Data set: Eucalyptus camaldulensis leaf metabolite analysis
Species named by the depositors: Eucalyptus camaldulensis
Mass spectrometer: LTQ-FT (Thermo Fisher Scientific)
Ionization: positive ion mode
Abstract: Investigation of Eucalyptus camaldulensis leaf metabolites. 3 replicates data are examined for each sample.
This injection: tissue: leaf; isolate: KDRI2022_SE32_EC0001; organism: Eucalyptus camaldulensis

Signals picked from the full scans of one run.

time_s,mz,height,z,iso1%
1257,607.265,2.0e4,-,-
1257,1157.181,1.8e4,-,-
1257,625.261,1.5e4,-,-
1257,345.131,1.3e4,-,-
1264,309.998,3.9e4,1,12
1266,820.122,1.2e4,1,43
1269,380.032,4.0e4,1,14
1269,802.096,2.9e4,1,74
1269,1043.192,1.4e4,-,-
1271,807.067,6.5e4,1,30
1271,235.178,4.1e4,-,-
1271,767.074,3.5e4,1,35
1271,802.069,3.2e4,1,40
1271,453.045,1.3e4,2,55
1273,379.039,2.0e4,-,-
1273,807.052,1.9e4,1,26
1273,807.024,1.7e4,1,29
1277,832.570,1.3e4,1,46
1281,271.188,2.0e4,-,-
1283,380.032,4.1e4,-,-
1283,833.071,1.3e4,-,-
1283,970.118,1.3e4,-,-
1284,804.042,1.2e4,-,-
1288,905.257,2.5e4,1,44
1288,386.201,1.6e4,-,-
1290,804.058,5.8e4,2,77
1290,380.032,3.9e4,-,-
1290,308.001,3.8e4,-,-
1290,391.158,3.6e4,-,-
1290,824.571,2.0e4,2,57
1290,988.143,1.7e4,2,79
1291,759.199,5.0e4,1,45
1291,781.181,1.4e4,-,-
1291,804.015,1.3e4,2,84
1291,759.161,1.1e4,-,-
1293,759.185,1.3e4,1,42
1295,257.186,2.4e4,-,-
1295,271.188,2.1e4,-,-
1297,460.238,1.8e4,-,-
1299,465.194,3.9e4,-,-
1300,331.103,1.3e4,-,-
1302,445.207,1.1e4,-,-
1304,462.219,1.5e4,-,-
1304,373.183,1.3e4,-,-
1304,529.160,1.2e4,-,-
1304,462.228,1.2e4,-,-
1304,425.202,1.2e4,-,-
1306,465.195,6.7e4,1,25
1306,759.327,4.7e4,1,39
1306,309.998,3.5e4,-,-
1306,835.359,3.3e4,-,-
1306,453.128,2.6e4,-,-
1306,391.147,2.5e4,1,15
1306,830.403,2.1e4,-,-
1306,386.192,2.1e4,-,-
1306,391.154,1.9e4,-,-
1306,833.364,1.6e4,-,-
1306,311.995,1.4e4,-,-
1306,625.331,1.1e4,-,-
1307,460.239,5.0e4,-,-
1307,725.321,2.5e4,-,-
1307,754.372,2.1e4,-,-
1307,335.170,1.2e4,-,-
1309,352.197,4.3e4,-,-
1309,691.316,3.6e4,-,-
1309,357.143,1.7e4,-,-
1309,591.326,1.2e4,-,-
1309,357.149,1.1e4,-,-
1311,380.032,4.4e4,-,-
1311,469.354,1.8e4,-,-
1311,380.022,1.2e4,-,-
1313,379.039,2.2e4,1,20
1313,450.197,1.9e4,-,-
1313,236.184,1.2e4,-,-
1313,455.153,1.1e4,-,-
1316,309.999,2.8e4,1,17
1318,377.178,1.4e4,-,-
1320,1086.164,1.2e4,1,40
1322,377.042,2.8e4,-,-
1322,529.153,1.8e4,-,-
1323,380.032,4.0e4,-,-
1323,379.039,2.2e4,-,-
1323,524.198,1.4e4,-,-
1323,502.120,1.3e4,-,-
1325,317.157,1.4e4,-,-
1325,236.184,1.2e4,-,-
1327,420.150,1.5e4,-,-
1327,271.189,1.2e4,-,-
1330,235.181,6.8e4,-,-
1332,420.150,4.3e4,1,16
1332,425.106,3.3e4,-,-
1336,465.195,2.0e4,-,-
1336,377.178,1.8e4,-,-
1336,342.176,1.7e4,-,-
1337,366.212,4.7e4,-,-
1340,371.158,4.0e4,1,17
1340,371.164,2.4e4,-,-
1340,433.138,2.4e4,-,-
1340,373.184,2.4e4,1,11
1340,366.203,2.2e4,1,15
1340,331.168,2.0e4,1,26
1340,719.347,1.5e4,-,-
1340,605.341,1.4e4,-,-
1340,439.155,1.3e4,-,-
1340,235.097,1.3e4,-,-
1340,351.202,1.1e4,-,-
1343,372.171,2.6e4,1,25
1345,308.001,4.4e4,-,-
1345,271.189,1.2e4,-,-
1346,804.127,1.7e4,1,48
1350,406.171,1.2e4,-,-
1352,380.032,4.7e4,-,-
1352,954.122,2.7e4,1,60
1352,937.096,2.7e4,1,46
1352,959.079,1.9e4,1,39
1352,508.538,1.6e4,2,36
1352,389.178,1.6e4,1,31
1352,372.223,1.3e4,-,-
1352,317.121,1.1e4,-,-
1357,379.039,1.8e4,-,-
1357,501.195,1.1e4,-,-
1358,820.122,4.6e4,1,34
1358,825.077,3.0e4,1,24
1358,821.106,1.3e4,-,-
1358,496.239,1.2e4,-,-
1358,820.105,1.2e4,-,-
1358,462.051,1.1e4,-,-
1362,531.205,2.2e4,-,-
1362,526.250,2.0e4,-,-
1362,433.137,1.5e4,-,-
1362,420.223,1.1e4,-,-
1362,509.223,1.1e4,-,-
1363,380.032,4.3e4,-,-
1363,309.998,3.6e4,-,-
1363,378.025,2.8e4,-,-
1363,379.039,2.3e4,-,-
1363,469.354,1.5e4,1,34
1363,465.194,1.4e4,-,-
1363,369.152,1.4e4,-,-
1365,433.138,2.9e4,-,-
1365,368.159,2.1e4,-,-
1365,439.156,1.3e4,-,-
1366,371.158,6.7e4,1,18
1366,719.347,5.5e4,1,47
1366,605.341,4.2e4,1,27
1366,366.203,2.8e4,1,16
1366,697.332,1.6e4,-,-
1366,331.175,1.4e4,-,-
1366,781.318,1.2e4,-,-
1368,432.105,1.4e4,-,-
1368,235.097,1.2e4,-,-
1369,743.190,5.0e4,1,24
1369,765.171,2.0e4,1,21
1371,743.167,5.3e4,1,25
1371,372.171,4.0e4,1,27
1371,373.184,3.0e4,-,-
1371,439.054,2.6e4,-,-
1371,741.229,2.3e4,-,-
1371,765.147,2.0e4,1,27
1371,311.995,1.7e4,-,-
1371,371.592,1.6e4,-,-
1371,371.602,1.3e4,-,-
1371,351.201,1.2e4,-,-
1372,709.198,1.8e4,-,-
1372,337.092,1.1e4,-,-
1373,439.055,3.7e4,-,-
1373,747.146,2.8e4,1,23
1373,731.180,2.5e4,1,25
1373,236.184,1.2e4,-,-
1375,531.205,2.0e4,-,-
1375,526.250,1.6e4,-,-
1375,480.082,1.5e4,-,-
1378,377.169,1.5e4,-,-
1378,403.157,1.1e4,-,-
1379,372.223,3.5e4,1,24
1379,355.196,1.1e4,-,-
1382,403.158,4.6e4,-,-
1382,398.202,3.1e4,-,-
1382,379.039,2.4e4,-,-
1382,463.179,1.5e4,-,-
1382,462.050,1.5e4,-,-
1382,465.195,1.4e4,1,22
1382,826.080,1.2e4,-,-
1382,405.139,1.1e4,-,-
1384,820.105,1.2e4,1,76
1385,303.142,2.9e4,-,-
1387,820.122,5.7e4,1,36
1387,825.077,3.3e4,-,-
1387,373.184,2.8e4,-,-
1387,501.088,2.0e4,-,-
1387,627.156,1.6e4,-,-
1387,298.186,1.5e4,-,-
1387,820.077,1.4e4,1,37
1387,462.051,1.3e4,-,-
1387,351.202,1.2e4,-,-
1387,458.224,1.1e4,-,-
1387,825.032,1.1e4,-,-
1388,366.212,5.3e4,-,-
1388,371.158,2.6e4,1,19
1388,697.364,1.7e4,-,-
1388,366.203,1.1e4,-,-
1388,1173.257,1.1e4,-,-
1390,312.165,2.6e4,-,-
1390,665.300,1.5e4,-,-
1392,317.121,3.8e4,-,-
1392,509.223,1.4e4,-,-
1397,315.071,1.6e4,-,-
1398,228.562,3.6e4,-,-
1398,487.215,2.1e4,-,-
1398,228.566,2.0e4,2,16
1398,463.179,1.3e4,-,-
1398,857.243,1.2e4,2,82
1400,452.163,6.4e4,1,20
1400,457.139,5.2e4,-,-
1400,380.032,3.8e4,-,-
1400,891.276,3.3e4,1,37
1400,435.137,2.8e4,-,-
1400,519.103,2.7e4,1,16
1400,465.233,2.6e4,-,-
1400,315.071,2.5e4,-,-
1400,886.320,2.2e4,-,-
1400,691.306,2.0e4,-,-
1400,454.124,1.8e4,-,-
1400,458.130,1.7e4,-,-
1400,226.085,1.5e4,-,-
1400,395.131,1.4e4,-,-
1400,226.089,1.1e4,-,-
1401,228.564,2.9e4,-,-
1401,309.999,2.7e4,-,-
1401,228.567,1.6e4,2,19
1401,453.175,1.1e4,-,-
1402,395.132,2.2e4,-,-
1404,390.176,1.6e4,-,-
1408,377.042,2.7e4,-,-
1408,652.115,2.2e4,1,31
1408,657.070,1.9e4,1,30
1408,880.064,1.2e4,2,108
1408,428.213,1.1e4,-,-
1410,271.188,1.8e4,1,23
1410,508.538,1.7e4,2,55
1412,954.122,4.3e4,1,46
1412,959.078,3.2e4,1,38
1412,937.096,2.9e4,1,52
1412,309.999,2.6e4,-,-
1414,350.180,1.4e4,-,-
1415,555.205,3.3e4,-,-
1415,371.168,2.7e4,-,-
1415,236.184,1.3e4,-,-
1415,349.186,1.2e4,-,-
1417,355.128,1.9e4,1,13
1417,355.134,1.2e4,-,-
1418,392.192,3.1e4,1,23
1418,350.181,2.7e4,1,22
1420,397.147,5.4e4,-,-
1420,380.032,4.7e4,1,23
1420,379.039,2.2e4,-,-
1420,427.121,1.6e4,-,-
1420,469.354,1.5e4,1,30
1423,811.403,1.3e4,-,-
1425,593.175,1.2e4,-,-
1425,355.102,1.2e4,-,-
1425,315.115,1.1e4,-,-
1426,309.998,3.8e4,-,-
1428,506.221,4.0e4,-,-
1428,452.213,1.9e4,-,-
1428,531.186,1.7e4,-,-
1428,457.168,1.3e4,-,-
1429,441.173,5.5e4,-,-
1429,532.208,4.7e4,-,-
1429,378.025,3.1e4,-,-
1429,491.213,2.8e4,1,19
1429,357.194,2.8e4,-,-
1429,1118.723,1.9e4,-,-
1429,526.231,1.8e4,1,33
1429,411.126,1.7e4,-,-
1429,358.137,1.7e4,2,70
1429,339.164,1.6e4,-,-
1429,531.214,1.6e4,1,24
1429,435.187,1.4e4,-,-
1429,869.346,1.2e4,-,-
1429,381.036,1.2e4,-,-
1429,843.456,1.2e4,-,-
1429,383.129,1.1e4,-,-
1431,512.271,6.1e4,1,25
1431,869.364,5.1e4,1,41
1431,517.226,4.7e4,1,30
1431,495.244,4.2e4,1,24
1431,855.385,4.1e4,1,46
1431,523.186,2.8e4,-,-
1431,411.163,2.2e4,-,-
1431,519.155,2.2e4,-,-
1431,436.218,1.8e4,-,-
1431,423.118,1.6e4,-,-
1431,864.409,1.5e4,-,-
1431,979.495,1.4e4,2,151
1431,869.314,1.4e4,-,-
1431,406.207,1.3e4,-,-
1431,707.207,1.3e4,-,-
1431,373.183,1.2e4,-,-
1431,847.382,1.1e4,-,-
1432,339.165,4.9e4,-,-
1432,669.261,4.8e4,1,42
1432,356.188,4.6e4,-,-
1432,308.001,4.1e4,-,-
1432,692.266,3.9e4,1,22
1432,354.107,2.8e4,2,28
1432,850.429,2.4e4,1,47
1432,688.235,1.8e4,-,-
1432,749.322,1.6e4,-,-
1432,311.995,1.4e4,-,-
1432,501.218,1.2e4,-,-
1434,699.293,4.8e4,-,-
1434,694.338,3.7e4,1,36
1434,947.440,3.2e4,1,45
1434,1037.465,2.3e4,1,53
1434,861.346,1.4e4,-,-
1434,347.175,1.3e4,-,-
1434,347.167,1.2e4,-,-
1435,358.139,5.4e4,-,-
1435,694.318,5.1e4,1,29
1435,715.270,4.5e4,1,35
1435,1053.428,3.7e4,1,56
1435,1032.508,2.2e4,-,-
1435,865.376,1.9e4,-,-
1435,619.317,1.8e4,-,-
1435,349.653,1.7e4,-,-
1435,349.644,1.5e4,-,-
1435,692.768,1.5e4,2,56
1435,523.688,1.5e4,-,-
1435,358.130,1.2e4,-,-
1435,677.292,1.2e4,-,-
1437,721.288,4.2e4,-,-
1437,839.353,3.0e4,1,49
1437,610.212,1.2e4,-,-
1438,721.275,1.6e4,-,-
1438,230.086,1.5e4,-,-
1438,677.312,1.5e4,-,-
1440,309.998,3.9e4,-,-
1440,501.188,2.0e4,-,-
1440,501.178,1.9e4,-,-
1440,834.398,1.6e4,-,-
1440,597.242,1.2e4,-,-
1441,496.239,5.4e4,1,28
1441,496.223,1.2e4,-,-
1444,715.243,3.9e4,-,-
1444,534.182,2.7e4,-,-
1444,271.188,1.9e4,-,-
1446,258.568,1.5e4,-,-
1446,369.152,1.1e4,-,-
1447,480.714,3.3e4,-,-
1447,456.190,1.4e4,-,-
1447,307.998,1.2e4,-,-
1447,461.146,1.1e4,-,-
1450,365.580,3.9e4,-,-
1450,1085.248,2.1e4,1,44
1450,418.111,1.4e4,-,-
1450,311.995,1.3e4,-,-
1452,377.081,5.9e4,1,17
1452,726.190,5.5e4,1,31
1452,372.125,4.1e4,-,-
1452,1082.268,3.3e4,2,100
1452,726.212,3.2e4,1,38
1452,728.137,2.9e4,2,78
1452,374.076,2.8e4,2,29
1452,728.159,2.4e4,2,64
1452,365.590,2.4e4,-,-
1452,905.200,2.3e4,2,85
1452,905.167,2.0e4,-,-
1452,1085.198,2.0e4,1,41
1452,394.586,1.2e4,-,-
1452,363.103,1.2e4,-,-
1452,394.579,1.1e4,-,-
1454,372.120,5.3e4,1,12
1454,380.032,4.6e4,1,22
1454,963.377,4.0e4,1,70
1454,365.587,2.1e4,-,-
1454,372.134,2.0e4,-,-
1454,1101.242,1.7e4,-,-
1454,987.464,1.6e4,2,116
1454,731.119,1.6e4,-,-
1454,243.722,1.4e4,-,-
1454,747.146,1.3e4,-,-
1456,394.589,4.9e4,2,32
1456,663.136,4.0e4,1,32
1456,753.163,2.8e4,1,30
1456,543.135,1.5e4,-,-
1456,517.102,1.2e4,-,-
1459,380.032,4.2e4,-,-
1459,379.039,2.4e4,-,-
1459,258.568,2.3e4,-,-
1459,271.188,1.7e4,-,-
1459,705.201,1.7e4,-,-
1459,480.082,1.6e4,-,-
1461,392.154,2.4e4,-,-
1461,526.250,1.5e4,-,-
1461,351.105,1.4e4,-,-
1462,751.207,3.9e4,1,33
1464,421.168,2.4e4,-,-
1464,746.251,1.9e4,-,-
1464,469.354,1.5e4,-,-
